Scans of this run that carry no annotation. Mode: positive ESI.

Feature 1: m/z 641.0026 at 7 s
84.048 <0.148> / 191.024 <0.185> / 286.945 <0.151> / 293.982 <0.182> / 412.933 <0.156> / 441.514 <0.196> / 466.831 <0.182> / 468.792 <0.145> / 510.740 <0.173> / 518.010 <0.196> / 537.865 <0.196> / 539.998 <0.196> / 551.805 <0.145> / 582.015 <0.352> / 583.996 <0.168> / 602.019 <1.000> / 603.032 <0.273> / 604.051 <0.207>.

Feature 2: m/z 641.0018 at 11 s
231.809 <0.189> / 291.282 <0.177> / 317.988 <0.177> / 355.196 <0.180> / 371.982 <0.180> / 392.956 <0.161> / 420.319 <0.167> / 432.958 <0.167> / 456.001 <0.177> / 475.987 <0.161> / 477.993 <0.272> / 497.483 <0.161> / 504.835 <0.180> / 582.013 <0.325> / 602.021 <1.000> / 603.014 <0.180> / 622.031 <0.310> / 641.003 <0.177>.

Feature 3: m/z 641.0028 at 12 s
131.962 <0.197> / 183.957 <0.173> / 220.927 <0.187> / 237.041 <0.277> / 248.979 <0.183> / 269.976 <0.203> / 271.973 <0.177> / 302.919 <0.200> / 327.708 <0.180> / 338.996 <0.170> / 362.904 <0.187> / 393.968 <0.183> / 455.993 <0.277> / 479.990 <0.230> / 562.004 <0.180> / 582.013 <0.360> / 602.021 <1.000> / 603.032 <0.273>.

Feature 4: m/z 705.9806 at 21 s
84.083 <0.120> / 361.126 <0.120> / 369.956 <0.110> / 488.943 <0.118> / 534.109 <0.136> / 538.009 <0.177> / 577.351 <0.116> / 582.020 <0.303> / 599.355 <0.134> / 602.025 <0.673> / 603.025 <0.197> / 622.037 <0.213> / 644.012 <0.219> / 685.974 <0.146> / 686.959 <0.136> / 690.008 <0.315> / 703.967 <0.156> / 705.978 <1.000>.

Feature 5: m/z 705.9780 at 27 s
296.983 <0.135> / 360.983 <0.133> / 376.918 <0.133> / 387.470 <0.135> / 395.981 <0.182> / 468.358 <0.152> / 491.853 <0.189> / 515.843 <0.138> / 518.008 <0.175> / 533.434 <0.131> / 534.514 <0.131> / 582.013 <0.173> / 602.020 <1.000> / 603.014 <0.154> / 622.025 <0.180> / 685.975 <0.171> / 703.968 <0.185> / 705.980 <0.872>.

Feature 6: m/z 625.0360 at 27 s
331.952 <0.026> / 393.970 <0.039> / 413.975 <0.024> / 415.971 <0.024> / 455.987 <0.028> / 475.993 <0.036> / 477.989 <0.054> / 540.005 <0.135> / 541.009 <0.035> / 558.015 <0.048> / 622.028 <1.000> / 623.031 <0.327>.

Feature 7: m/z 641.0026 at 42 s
184.991 <0.138> / 261.197 <0.140> / 334.952 <0.135> / 418.429 <0.138> / 433.078 <0.158> / 443.036 <0.221> / 456.129 <0.130> / 479.798 <0.193> / 486.971 <0.138> / 496.888 <0.178> / 506.722 <0.155> / 513.507 <0.158> / 563.019 <0.148> / 587.759 <0.140> / 602.020 <1.000> / 602.371 <0.190> / 603.027 <0.165> / 622.025 <0.221>.

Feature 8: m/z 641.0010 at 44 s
105.986 <0.110> / 171.122 <0.116> / 246.922 <0.129> / 328.003 <0.097> / 391.669 <0.114> / 393.965 <0.107> / 455.973 <0.160> / 477.987 <0.097> / 518.009 <0.142> / 524.499 <0.132> / 545.844 <0.107> / 582.051 <0.099> / 602.018 <1.000> / 603.023 <0.140> / 604.046 <0.097> / 617.960 <0.142> / 622.035 <0.101> / 637.972 <0.136>.

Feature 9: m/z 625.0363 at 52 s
289.942 <0.021> / 331.953 <0.022> / 351.958 <0.026> / 393.970 <0.042> / 413.978 <0.023> / 415.972 <0.029> / 455.986 <0.030> / 475.990 <0.032> / 477.988 <0.061> / 540.005 <0.157> / 541.009 <0.041> / 558.015 <0.057> / 622.028 <1.000> / 623.031 <0.296>.

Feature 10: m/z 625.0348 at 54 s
331.954 <0.026> / 393.970 <0.057> / 413.975 <0.028> / 415.973 <0.024> / 455.986 <0.042> / 475.993 <0.038> / 477.988 <0.062> / 540.005 <0.144> / 541.007 <0.044> / 558.014 <0.050> / 622.028 <1.000> / 623.031 <0.320>.

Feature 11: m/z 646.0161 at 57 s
91.001 <0.133> / 104.998 <0.124> / 142.997 <0.142> / 172.095 <0.089> / 358.151 <0.111> / 359.247 <0.095> / 385.184 <0.082> / 392.810 <0.098> / 393.832 <0.080> / 405.853 <0.078> / 421.126 <0.087> / 512.768 <0.104> / 522.702 <0.113> / 545.880 <0.080> / 602.020 <0.104> / 623.958 <0.085> / 643.859 <0.109> / 644.009 <1.000>.

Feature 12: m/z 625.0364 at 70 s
393.970 <0.044> / 413.977 <0.033> / 415.973 <0.025> / 455.987 <0.030> / 475.993 <0.041> / 477.987 <0.066> / 540.005 <0.137> / 541.007 <0.036> / 558.015 <0.050> / 622.028 <1.000> / 623.031 <0.339>.

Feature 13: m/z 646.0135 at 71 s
241.834 <0.088> / 303.005 <0.074> / 327.186 <0.072> / 353.763 <0.078> / 384.427 <0.077> / 388.335 <0.074> / 432.507 <0.082> / 453.068 <0.077> / 476.364 <0.096> / 492.793 <0.077> / 494.794 <0.096> / 506.838 <0.072> / 533.222 <0.085> / 571.965 <0.074> / 622.025 <0.099> / 625.652 <0.074> / 644.008 <1.000> / 646.017 <0.104>.

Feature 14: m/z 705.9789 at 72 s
84.962 <0.142> / 180.984 <0.121> / 453.839 <0.139> / 456.010 <0.148> / 484.452 <0.142> / 503.344 <0.130> / 512.764 <0.144> / 537.994 <0.119> / 556.889 <0.128> / 563.778 <0.119> / 582.006 <0.177> / 602.015 <0.669> / 612.888 <0.146> / 622.023 <0.169> / 626.727 <0.133> / 644.013 <0.418> / 660.089 <0.142> / 705.982 <1.000>.

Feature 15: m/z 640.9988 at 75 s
125.994 <0.140> / 225.929 <0.130> / 247.991 <0.166> / 288.928 <0.138> / 300.329 <0.135> / 307.988 <0.135> / 323.925 <0.130> / 415.903 <0.153> / 455.982 <0.153> / 516.936 <0.151> / 518.007 <0.309> / 558.012 <0.186> / 582.003 <0.153> / 602.021 <1.000> / 603.026 <0.258> / 617.961 <0.140> / 622.028 <0.151> / 622.984 <0.133>.

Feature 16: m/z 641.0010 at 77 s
168.970 <0.123> / 212.925 <0.103> / 247.951 <0.112> / 313.213 <0.110> / 369.941 <0.108> / 419.137 <0.105> / 439.973 <0.125> / 473.994 <0.105> / 476.992 <0.127> / 502.840 <0.121> / 542.004 <0.147> / 562.014 <0.127> / 582.517 <0.127> / 602.021 <1.000> / 603.022 <0.200> / 605.063 <0.112> / 622.038 <0.185> / 623.064 <0.110>.

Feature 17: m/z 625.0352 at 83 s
331.954 <0.032> / 393.968 <0.047> / 413.976 <0.023> / 415.971 <0.024> / 455.986 <0.034> / 475.994 <0.044> / 477.988 <0.066> / 540.005 <0.147> / 541.007 <0.049> / 558.015 <0.051> / 622.028 <1.000> / 623.030 <0.358>.

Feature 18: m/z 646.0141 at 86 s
147.891 <0.072> / 196.130 <0.080> / 311.168 <0.067> / 326.887 <0.075> / 340.895 <0.086> / 370.866 <0.064> / 382.873 <0.066> / 386.930 <0.071> / 389.970 <0.071> / 390.886 <0.077> / 448.804 <0.091> / 497.154 <0.132> / 504.812 <0.069> / 521.003 <0.072> / 522.865 <0.067> / 570.881 <0.067> / 622.751 <0.081> / 644.011 <1.000>.

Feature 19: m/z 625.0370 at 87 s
289.942 <0.024> / 331.953 <0.027> / 393.970 <0.049> / 413.976 <0.023> / 415.971 <0.031> / 455.987 <0.030> / 475.991 <0.037> / 477.989 <0.069> / 540.004 <0.147> / 541.008 <0.043> / 558.015 <0.043> / 622.028 <1.000> / 623.031 <0.314>.

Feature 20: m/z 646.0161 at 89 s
186.107 <0.074> / 268.822 <0.104> / 327.974 <0.071> / 371.801 <0.092> / 431.912 <0.089> / 442.893 <0.087> / 475.995 <0.078> / 478.780 <0.069> / 488.051 <0.077> / 510.986 <0.086> / 522.816 <0.084> / 524.754 <0.110> / 528.545 <0.081> / 550.251 <0.098> / 574.216 <0.080> / 622.020 <0.141> / 624.047 <0.077> / 644.010 <1.000>.

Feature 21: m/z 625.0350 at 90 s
331.954 <0.036> / 351.958 <0.023> / 393.968 <0.049> / 413.975 <0.032> / 415.972 <0.025> / 455.987 <0.032> / 475.993 <0.035> / 477.988 <0.070> / 540.005 <0.151> / 541.009 <0.037> / 558.016 <0.048> / 622.029 <1.000> / 623.032 <0.343>.

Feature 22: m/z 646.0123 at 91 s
178.078 <0.094> / 266.970 <0.088> / 270.961 <0.086> / 341.229 <0.078> / 361.232 <0.080> / 388.422 <0.084> / 402.181 <0.068> / 426.061 <0.110> / 470.257 <0.070> / 479.859 <0.088> / 505.858 <0.073> / 523.384 <0.078> / 558.165 <0.076> / 603.035 <0.070> / 603.103 <0.070> / 622.021 <0.088> / 639.272 <0.076> / 644.009 <1.000>.

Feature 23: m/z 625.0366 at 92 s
393.970 <0.034> / 413.978 <0.026> / 455.987 <0.026> / 475.992 <0.029> / 477.989 <0.062> / 540.004 <0.142> / 541.007 <0.030> / 558.014 <0.047> / 622.029 <1.000> / 623.031 <0.296>.

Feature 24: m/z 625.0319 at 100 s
331.953 <0.039> / 393.970 <0.044> / 413.975 <0.023> / 415.972 <0.029> / 455.987 <0.033> / 475.993 <0.045> / 477.989 <0.047> / 540.006 <0.144> / 541.009 <0.055> / 558.015 <0.047> / 622.028 <1.000> / 623.031 <0.302>.

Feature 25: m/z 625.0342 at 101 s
331.953 <0.029> / 393.970 <0.045> / 413.975 <0.028> / 455.985 <0.038> / 475.992 <0.033> / 477.989 <0.060> / 540.004 <0.133> / 541.009 <0.039> / 558.015 <0.048> / 622.028 <1.000> / 623.030 <0.337>.

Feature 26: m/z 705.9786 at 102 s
202.117 <0.085> / 269.941 <0.096> / 281.001 <0.097> / 392.361 <0.101> / 401.244 <0.085> / 404.788 <0.083> / 451.926 <0.104> / 535.704 <0.137> / 552.823 <0.085> / 582.023 <0.128> / 602.020 <1.000> / 603.435 <0.088> / 622.022 <0.112> / 644.009 <0.244> / 650.804 <0.085> / 651.266 <0.086> / 685.973 <0.102> / 705.979 <0.677>.

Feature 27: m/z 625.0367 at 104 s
331.953 <0.024> / 393.970 <0.040> / 413.977 <0.022> / 415.972 <0.021> / 455.987 <0.035> / 475.993 <0.039> / 477.989 <0.060> / 540.005 <0.137> / 541.008 <0.037> / 558.014 <0.050> / 622.028 <1.000> / 623.030 <0.340>.

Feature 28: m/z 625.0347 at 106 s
331.954 <0.030> / 393.971 <0.039> / 413.976 <0.028> / 415.971 <0.022> / 455.985 <0.037> / 475.993 <0.052> / 477.989 <0.054> / 540.004 <0.135> / 541.008 <0.042> / 558.015 <0.046> / 622.028 <1.000> / 623.030 <0.315>.

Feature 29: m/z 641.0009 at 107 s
84.965 <0.192> / 272.938 <0.139> / 290.963 <0.145> / 310.005 <0.170> / 333.008 <0.156> / 374.978 <0.139> / 407.814 <0.187> / 408.356 <0.206> / 455.986 <0.167> / 457.033 <0.161> / 518.005 <0.217> / 540.000 <0.292> / 554.782 <0.192> / 558.015 <0.159> / 587.243 <0.195> / 599.953 <0.148> / 602.019 <1.000> / 617.960 <0.142>.

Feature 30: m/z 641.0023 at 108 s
105.984 <0.140> / 113.987 <0.173> / 126.006 <0.193> / 244.013 <0.157> / 250.934 <0.165> / 293.147 <0.140> / 416.041 <0.142> / 452.805 <0.170> / 478.001 <0.162> / 485.998 <0.145> / 517.998 <0.264> / 540.003 <0.175> / 580.871 <0.142> / 599.963 <0.175> / 602.022 <1.000> / 617.971 <0.150> / 622.007 <0.244> / 622.043 <0.173>.

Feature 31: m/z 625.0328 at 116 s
331.953 <0.030> / 353.955 <0.021> / 393.969 <0.052> / 413.977 <0.030> / 415.971 <0.029> / 455.988 <0.041> / 475.992 <0.031> / 477.988 <0.069> / 540.004 <0.155> / 541.006 <0.041> / 558.015 <0.051> / 622.028 <1.000> / 623.030 <0.318>.

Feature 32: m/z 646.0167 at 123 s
269.001 <0.077> / 320.969 <0.135> / 327.168 <0.086> / 329.188 <0.077> / 339.109 <0.090> / 356.159 <0.070> / 453.971 <0.083> / 462.862 <0.114> / 482.768 <0.070> / 494.860 <0.095> / 514.426 <0.097> / 540.006 <0.083> / 540.857 <0.077> / 582.761 <0.104> / 583.981 <0.097> / 598.848 <0.130> / 618.047 <0.076> / 644.010 <1.000>.

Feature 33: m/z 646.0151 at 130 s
250.953 <0.082> / 258.108 <0.088> / 330.965 <0.076> / 366.713 <0.068> / 389.009 <0.110> / 394.747 <0.085> / 413.757 <0.077> / 459.983 <0.093> / 479.981 <0.086> / 482.812 <0.074> / 494.379 <0.080> / 528.203 <0.070> / 536.750 <0.068> / 564.109 <0.082> / 582.003 <0.074> / 644.006 <1.000> / 644.087 <0.068> / 644.198 <0.080>.

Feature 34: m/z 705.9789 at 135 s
86.958 <0.118> / 112.990 <0.111> / 331.953 <0.088> / 341.898 <0.124> / 373.966 <0.111> / 518.044 <0.088> / 519.022 <0.085> / 538.009 <0.080> / 582.016 <0.154> / 583.014 <0.093> / 592.850 <0.080> / 602.019 <1.000> / 604.495 <0.087> / 606.300 <0.098> / 622.025 <0.359> / 644.005 <0.438> / 685.972 <0.124> / 705.980 <0.739>.

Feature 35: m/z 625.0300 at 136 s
289.942 <0.021> / 331.953 <0.025> / 393.969 <0.050> / 413.976 <0.021> / 415.973 <0.030> / 455.986 <0.033> / 457.982 <0.021> / 475.994 <0.034> / 477.988 <0.057> / 540.004 <0.152> / 541.006 <0.041> / 558.016 <0.049> / 622.028 <1.000> / 623.031 <0.352>.

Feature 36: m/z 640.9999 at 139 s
84.967 <0.164> / 168.005 <0.183> / 459.715 <0.099> / 462.391 <0.097> / 475.813 <0.112> / 502.336 <0.126> / 507.447 <0.139> / 517.990 <0.112> / 522.002 <0.099> / 538.003 <0.097> / 540.000 <0.124> / 541.153 <0.151> / 556.855 <0.104> / 582.016 <0.291> / 602.020 <1.000> / 602.091 <0.099> / 622.034 <0.113> / 632.699 <0.110>.

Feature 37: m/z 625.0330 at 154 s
331.953 <0.026> / 351.957 <0.025> / 393.969 <0.035> / 413.975 <0.028> / 415.973 <0.022> / 455.986 <0.046> / 475.992 <0.054> / 477.988 <0.080> / 540.005 <0.138> / 541.008 <0.043> / 558.016 <0.051> / 622.028 <1.000> / 623.030 <0.349>.

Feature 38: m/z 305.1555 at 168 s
98.976 <0.131> / 107.969 <0.122> / 120.977 <0.098> / 139.015 <0.102> / 145.024 <0.116> / 146.860 <0.128> / 146.974 <0.110> / 154.973 <0.109> / 161.064 <0.112> / 178.891 <0.119> / 202.125 <0.098> / 205.024 <0.102> / 231.034 <0.114> / 233.923 <0.109> / 253.169 <0.121> / 287.130 <0.102> / 288.931 <0.109> / 305.156 <1.000>.

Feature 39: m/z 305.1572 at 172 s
134.060 <0.082> / 136.992 <0.074> / 172.075 <0.075> / 175.074 <0.075> / 185.062 <0.086> / 207.036 <0.079> / 231.971 <0.100> / 233.073 <0.095> / 233.945 <0.088> / 239.133 <0.078> / 240.883 <0.088> / 243.107 <0.085> / 256.877 <0.079> / 263.915 <0.083> / 281.024 <0.076> / 287.056 <0.083> / 303.136 <0.115> / 305.156 <1.000>.

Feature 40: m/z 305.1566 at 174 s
97.991 <0.095> / 101.059 <0.095> / 113.063 <0.105> / 132.099 <0.116> / 133.026 <0.100> / 139.062 <0.102> / 145.064 <0.100> / 160.930 <0.128> / 167.956 <0.109> / 176.081 <0.128> / 184.035 <0.116> / 188.073 <0.098> / 189.009 <0.093> / 193.057 <0.105> / 199.980 <0.109> / 243.039 <0.117> / 270.108 <0.114> / 305.156 <1.000>.

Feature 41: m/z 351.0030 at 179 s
87.025 <0.134> / 105.964 <0.132> / 109.070 <0.154> / 130.086 <0.132> / 167.027 <0.139> / 198.129 <0.141> / 202.875 <0.121> / 214.081 <0.143> / 217.035 <0.119> / 221.871 <0.123> / 231.897 <0.128> / 237.112 <0.134> / 256.113 <0.167> / 271.942 <0.128> / 276.163 <0.128> / 296.932 <0.132> / 331.965 <0.119> / 349.181 <1.000>.

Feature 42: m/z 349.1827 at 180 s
91.054 <0.128> / 107.088 <0.106> / 111.014 <0.110> / 122.073 <0.131> / 127.887 <0.106> / 131.084 <0.097> / 157.077 <0.142> / 169.058 <0.124> / 184.087 <0.103> / 208.934 <0.103> / 229.919 <0.099> / 233.106 <0.104> / 237.078 <0.106> / 239.060 <0.120> / 247.019 <0.117> / 298.001 <0.128> / 306.866 <0.103> / 349.182 <1.000>.

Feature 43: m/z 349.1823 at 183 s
98.975 <0.138> / 131.998 <0.143> / 145.994 <0.126> / 164.862 <0.138> / 188.009 <0.129> / 191.024 <0.147> / 217.038 <0.154> / 228.982 <0.131> / 235.169 <0.126> / 238.097 <0.129> / 246.985 <0.154> / 247.939 <0.172> / 252.938 <0.133> / 262.104 <0.129> / 272.846 <0.147> / 272.924 <0.126> / 308.984 <0.136> / 349.182 <1.000>.

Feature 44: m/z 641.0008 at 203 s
109.102 <0.107> / 123.998 <0.120> / 170.091 <0.131> / 172.095 <0.146> / 223.108 <0.106> / 268.981 <0.104> / 291.913 <0.109> / 376.092 <0.119> / 381.008 <0.144> / 407.036 <0.111> / 455.993 <0.154> / 459.971 <0.120> / 490.725 <0.111> / 539.998 <0.143> / 569.757 <0.122> / 582.014 <0.126> / 602.022 <1.000> / 641.003 <0.152>.

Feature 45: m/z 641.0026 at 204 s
170.044 <0.100> / 189.924 <0.104> / 200.940 <0.104> / 361.085 <0.107> / 373.965 <0.097> / 376.941 <0.100> / 393.967 <0.134> / 395.977 <0.097> / 475.818 <0.127> / 540.003 <0.122> / 542.004 <0.119> / 561.989 <0.127> / 563.019 <0.114> / 582.006 <0.282> / 602.022 <1.000> / 603.016 <0.244> / 622.029 <0.117> / 637.989 <0.109>.

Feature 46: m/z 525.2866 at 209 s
136.080 <0.082> / 154.086 <0.123> / 163.010 <0.125> / 167.977 <0.125> / 175.116 <0.081> / 205.133 <0.085> / 247.022 <0.082> / 253.918 <0.110> / 254.103 <0.094> / 295.135 <0.101> / 316.016 <0.103> / 345.096 <0.084> / 349.152 <0.085> / 356.941 <0.084> / 423.823 <0.084> / 487.331 <0.097> / 497.323 <0.107> / 525.286 <1.000>.

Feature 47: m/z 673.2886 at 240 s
269.128 <0.076> / 285.162 <0.082> / 325.107 <0.076> / 343.165 <0.352> / 344.171 <0.777> / 345.174 <0.138> / 378.104 <0.079> / 409.084 <0.074> / 468.244 <0.114> / 469.256 <0.271> / 470.257 <0.140> / 520.246 <0.093> / 536.506 <0.082> / 548.204 <0.227> / 557.640 <0.094> / 602.010 <0.086> / 616.620 <0.076> / 673.286 <1.000>.

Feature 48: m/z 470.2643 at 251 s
81.071 <0.050> / 86.059 <0.044> / 126.089 <0.046> / 133.106 <0.073> / 152.070 <0.058> / 161.064 <0.047> / 166.085 <0.191> / 178.084 <0.068> / 180.099 <0.064> / 244.951 <0.044> / 254.101 <0.047> / 272.148 <0.083> / 285.163 <0.063> / 327.169 <0.048> / 344.174 <0.048> / 345.179 <1.000> / 346.183 <0.208> / 470.264 <0.384>.

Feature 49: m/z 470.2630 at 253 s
105.074 <0.041> / 126.089 <0.044> / 129.070 <0.038> / 166.088 <0.095> / 178.087 <0.055> / 180.102 <0.047> / 265.906 <0.041> / 285.158 <0.088> / 289.190 <0.037> / 301.150 <0.043> / 305.089 <0.049> / 330.156 <0.049> / 343.156 <0.055> / 344.172 <0.085> / 345.179 <1.000> / 346.182 <0.208> / 451.210 <0.069> / 470.264 <0.650>.

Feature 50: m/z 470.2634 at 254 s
83.085 <0.063> / 126.091 <0.096> / 130.938 <0.040> / 166.085 <0.203> / 172.093 <0.042> / 178.085 <0.050> / 180.102 <0.158> / 272.148 <0.047> / 285.162 <0.088> / 286.164 <0.048> / 301.153 <0.052> / 303.169 <0.041> / 327.166 <0.072> / 344.173 <0.078> / 345.181 <1.000> / 346.183 <0.268> / 347.190 <0.057> / 470.266 <0.426>.

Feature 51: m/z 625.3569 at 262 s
331.954 <0.021> / 393.970 <0.031> / 415.972 <0.026> / 455.985 <0.021> / 468.248 <0.056> / 475.992 <0.034> / 477.989 <0.038> / 540.004 <0.135> / 541.008 <0.054> / 558.016 <0.062> / 593.331 <0.037> / 622.029 <1.000> / 623.031 <0.290>.

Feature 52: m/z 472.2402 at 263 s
124.075 <0.344> / 168.068 <0.207> / 174.094 <0.104> / 180.076 <0.086> / 180.102 <1.000> / 181.105 <0.177> / 197.100 <0.104> / 199.126 <0.103> / 225.170 <0.092> / 255.115 <0.096> / 269.164 <0.086> / 274.095 <0.083> / 303.167 <0.095> / 345.145 <0.114> / 346.142 <0.108> / 347.161 <0.364> / 401.143 <0.124> / 470.289 <0.114>.

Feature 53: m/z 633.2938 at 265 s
126.100 <0.123> / 132.099 <0.127> / 157.112 <0.168> / 356.126 <0.123> / 383.127 <0.282> / 384.130 <0.161> / 401.138 <1.000> / 404.117 <0.143> / 438.178 <0.148> / 470.264 <0.162> / 508.210 <0.945> / 509.209 <0.168> / 526.220 <0.168> / 527.224 <0.213> / 595.347 <0.282> / 615.282 <0.146> / 622.031 <0.168> / 633.291 <0.609>.

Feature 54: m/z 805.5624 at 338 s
161.133 <0.041> / 221.153 <0.024> / 247.169 <0.021> / 355.261 <0.022> / 357.278 <0.375> / 358.280 <0.092> / 359.286 <0.023> / 411.248 <0.025> / 413.265 <1.000> / 414.268 <0.306> / 415.280 <0.464> / 416.283 <0.096> / 431.244 <0.063> / 432.250 <0.030> / 433.285 <0.025> / 449.256 <0.170> / 450.262 <0.034> / 787.518 <0.034>.

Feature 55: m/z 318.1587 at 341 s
93.071 <0.129> / 106.093 <0.150> / 120.078 <0.227> / 131.091 <0.167> / 134.106 <0.154> / 138.089 <0.141> / 149.139 <0.150> / 150.097 <0.131> / 175.029 <0.127> / 180.102 <1.000> / 181.107 <0.191> / 189.048 <0.146> / 206.050 <0.307> / 224.059 <0.391> / 229.076 <0.146> / 242.071 <0.292> / 285.001 <0.139> / 316.169 <0.155>.

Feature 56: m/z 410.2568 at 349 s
107.086 <0.482> / 109.101 <0.421> / 121.103 <0.514> / 135.117 <0.510> / 145.103 <0.717> / 147.116 <0.583> / 159.114 <0.761> / 161.132 <0.712> / 201.166 <0.579> / 215.179 <0.445> / 255.212 <0.421> / 263.203 <0.458> / 319.240 <0.518> / 337.250 <1.000> / 338.255 <0.405> / 355.263 <0.559> / 357.278 <0.842> / 373.268 <0.530>.

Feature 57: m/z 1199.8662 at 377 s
120.082 <0.065> / 337.216 <0.060> / 413.264 <0.726> / 414.270 <0.306> / 415.281 <1.000> / 416.285 <0.360> / 417.293 <0.097> / 433.290 <0.140> / 582.258 <0.064> / 591.612 <0.066> / 788.546 <0.062> / 805.547 <0.086> / 806.555 <0.091> / 807.575 <0.170> / 808.570 <0.164> / 809.564 <0.062> / 911.951 <0.061> / 962.458 <0.073>.

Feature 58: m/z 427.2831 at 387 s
91.003 <0.135> / 97.064 <0.146> / 119.050 <0.129> / 135.116 <0.140> / 137.102 <0.154> / 150.092 <0.146> / 159.116 <0.160> / 165.121 <0.125> / 173.132 <0.133> / 233.192 <0.135> / 252.834 <0.148> / 269.079 <0.133> / 269.941 <0.152> / 349.249 <0.135> / 364.182 <0.125> / 401.062 <0.154> / 409.309 <0.127> / 427.283 <1.000>.

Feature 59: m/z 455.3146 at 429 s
81.068 <0.139> / 89.939 <0.177> / 97.097 <0.131> / 148.967 <0.127> / 154.934 <0.131> / 164.919 <0.118> / 172.099 <0.214> / 172.945 <0.118> / 210.959 <0.137> / 223.158 <0.122> / 265.880 <0.120> / 309.106 <0.122> / 346.095 <0.127> / 364.178 <0.131> / 403.263 <0.133> / 431.830 <0.122> / 451.243 <0.145> / 455.313 <1.000>.

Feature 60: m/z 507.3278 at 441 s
132.992 <0.050> / 160.101 <0.045> / 166.098 <0.041> / 172.092 <0.053> / 172.133 <0.048> / 184.981 <0.048> / 187.096 <0.042> / 203.150 <0.042> / 207.927 <0.043> / 211.914 <0.040> / 243.116 <0.043> / 246.850 <0.045> / 262.217 <0.045> / 286.969 <0.055> / 332.918 <0.041> / 421.218 <0.106> / 505.332 <0.053> / 507.329 <1.000>.

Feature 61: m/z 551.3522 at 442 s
116.030 <0.086> / 199.093 <0.072> / 214.923 <0.073> / 256.957 <0.078> / 262.143 <0.072> / 268.992 <0.077> / 303.151 <0.089> / 304.933 <0.080> / 350.972 <0.081> / 355.032 <0.077> / 359.255 <0.077> / 409.181 <0.076> / 431.245 <0.105> / 456.686 <0.077> / 475.311 <0.072> / 532.352 <0.080> / 549.408 <0.101> / 551.355 <1.000>.

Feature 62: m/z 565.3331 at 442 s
80.948 <0.057> / 169.085 <0.063> / 190.901 <0.059> / 210.063 <0.056> / 293.172 <0.056> / 293.240 <0.098> / 301.105 <0.059> / 351.009 <0.070> / 397.268 <0.072> / 403.782 <0.066> / 413.234 <0.059> / 435.146 <0.064> / 437.268 <0.056> / 477.232 <0.056> / 481.059 <0.088> / 508.324 <0.076> / 544.809 <0.057> / 565.333 <1.000>.

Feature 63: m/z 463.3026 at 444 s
96.956 <0.087> / 119.085 <0.101> / 149.099 <0.342> / 150.097 <0.087> / 156.992 <0.096> / 172.094 <0.093> / 173.086 <0.094> / 185.024 <0.108> / 186.113 <0.098> / 188.920 <0.087> / 209.116 <0.082> / 215.092 <0.084> / 226.904 <0.079> / 227.018 <0.077> / 288.071 <0.079> / 304.967 <0.105> / 309.061 <0.082> / 463.301 <1.000>.

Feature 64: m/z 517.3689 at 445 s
95.100 <0.063> / 140.998 <0.051> / 142.938 <0.060> / 155.963 <0.057> / 247.204 <0.044> / 296.877 <0.053> / 304.950 <0.046> / 354.998 <0.054> / 364.000 <0.046> / 368.299 <0.048> / 382.003 <0.057> / 400.174 <0.063> / 415.365 <0.047> / 425.914 <0.050> / 435.826 <0.047> / 478.302 <0.047> / 515.369 <0.110> / 517.371 <1.000>.

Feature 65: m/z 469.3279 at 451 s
119.087 <0.098> / 125.037 <0.094> / 172.979 <0.098> / 173.102 <0.076> / 185.067 <0.085> / 227.024 <0.074> / 285.156 <0.080> / 297.929 <0.080> / 323.703 <0.103> / 327.236 <0.098> / 332.944 <0.162> / 360.673 <0.089> / 385.969 <0.077> / 388.190 <0.077> / 402.767 <0.076> / 451.318 <0.079> / 467.317 <0.178> / 469.329 <1.000>.

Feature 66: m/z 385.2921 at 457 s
115.998 <0.151> / 118.104 <0.083> / 150.939 <0.083> / 159.117 <0.073> / 171.060 <0.077> / 172.099 <0.091> / 173.130 <0.077> / 184.984 <0.087> / 199.152 <0.101> / 223.209 <0.081> / 258.981 <0.091> / 269.256 <0.080> / 283.172 <0.080> / 324.324 <0.101> / 327.356 <0.081> / 342.211 <0.072> / 383.309 <0.072> / 385.292 <1.000>.

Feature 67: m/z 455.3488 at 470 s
109.062 <0.110> / 165.126 <0.086> / 184.994 <0.089> / 185.135 <0.092> / 187.080 <0.110> / 196.992 <0.083> / 233.079 <0.095> / 271.037 <0.084> / 276.064 <0.081> / 277.026 <0.084> / 279.198 <0.087> / 289.104 <0.095> / 338.817 <0.099> / 338.964 <0.081> / 435.336 <0.090> / 440.349 <0.084> / 446.688 <0.093> / 455.344 <1.000>.

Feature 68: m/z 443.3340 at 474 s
93.071 <0.106> / 95.092 <0.102> / 107.084 <0.099> / 107.969 <0.111> / 126.956 <0.135> / 161.129 <0.158> / 176.067 <0.107> / 189.075 <0.107> / 201.121 <0.102> / 203.014 <0.112> / 212.096 <0.123> / 213.979 <0.097> / 253.014 <0.109> / 277.202 <0.101> / 306.849 <0.102> / 383.298 <0.145> / 425.335 <0.131> / 443.333 <1.000>.

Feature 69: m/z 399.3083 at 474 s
115.962 <0.356> / 117.957 <0.143> / 149.946 <0.144> / 159.081 <0.169> / 160.085 <0.135> / 168.008 <0.143> / 201.128 <0.182> / 206.102 <0.127> / 215.147 <0.118> / 227.133 <0.148> / 231.137 <0.139> / 232.989 <0.121> / 246.164 <0.143> / 247.935 <0.141> / 286.224 <0.144> / 288.933 <0.135> / 379.316 <0.137> / 399.306 <1.000>.

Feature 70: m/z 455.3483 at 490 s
80.946 <0.138> / 121.107 <0.136> / 125.097 <0.108> / 170.971 <0.141> / 171.979 <0.122> / 172.096 <0.102> / 182.000 <0.106> / 184.885 <0.145> / 186.116 <0.106> / 200.163 <0.118> / 201.138 <0.104> / 217.045 <0.096> / 251.848 <0.124> / 256.132 <0.110> / 274.000 <0.108> / 327.046 <0.096> / 431.178 <0.102> / 455.349 <1.000>.

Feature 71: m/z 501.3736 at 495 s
133.090 <0.111> / 164.922 <0.084> / 177.132 <0.086> / 180.095 <0.074> / 182.905 <0.074> / 184.894 <0.081> / 206.939 <0.075> / 210.977 <0.080> / 215.063 <0.078> / 226.949 <0.087> / 258.953 <0.074> / 271.099 <0.104> / 286.181 <0.087> / 370.259 <0.074> / 374.890 <0.072> / 390.207 <0.078> / 435.822 <0.083> / 501.375 <1.000>.

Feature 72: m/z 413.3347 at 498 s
122.067 <0.565> / 125.035 <0.630> / 128.955 <0.797> / 159.114 <0.824> / 161.099 <0.611> / 175.111 <1.000> / 197.140 <0.833> / 211.152 <0.556> / 214.006 <0.611> / 233.151 <0.556> / 247.167 <0.797> / 254.179 <0.611> / 293.192 <0.556> / 301.219 <0.750> / 302.222 <0.630> / 313.984 <0.565> / 369.257 <0.630> / 411.351 <0.583>.

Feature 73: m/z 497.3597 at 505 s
107.965 <0.081> / 120.017 <0.080> / 130.084 <0.116> / 133.090 <0.080> / 172.963 <0.071> / 184.889 <0.122> / 193.992 <0.116> / 206.194 <0.086> / 226.261 <0.081> / 252.044 <0.071> / 264.052 <0.077> / 294.863 <0.081> / 297.737 <0.072> / 330.182 <0.099> / 357.204 <0.077> / 415.361 <0.073> / 495.351 <0.086> / 497.359 <1.000>.

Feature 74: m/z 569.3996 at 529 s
83.083 <0.053> / 125.112 <0.069> / 132.976 <0.053> / 133.977 <0.059> / 158.999 <0.074> / 242.859 <0.047> / 243.116 <0.048> / 256.823 <0.048> / 260.898 <0.048> / 300.116 <0.047> / 362.056 <0.050> / 371.162 <0.098> / 386.989 <0.050> / 526.145 <0.047> / 534.534 <0.047> / 552.535 <0.048> / 567.240 <0.047> / 569.400 <1.000>.

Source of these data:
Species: Rattus norvegicus
Mass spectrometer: maXis
Material: feces
Method: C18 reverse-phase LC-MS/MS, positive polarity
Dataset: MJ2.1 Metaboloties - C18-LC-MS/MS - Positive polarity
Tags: MJ2.1 metabolites
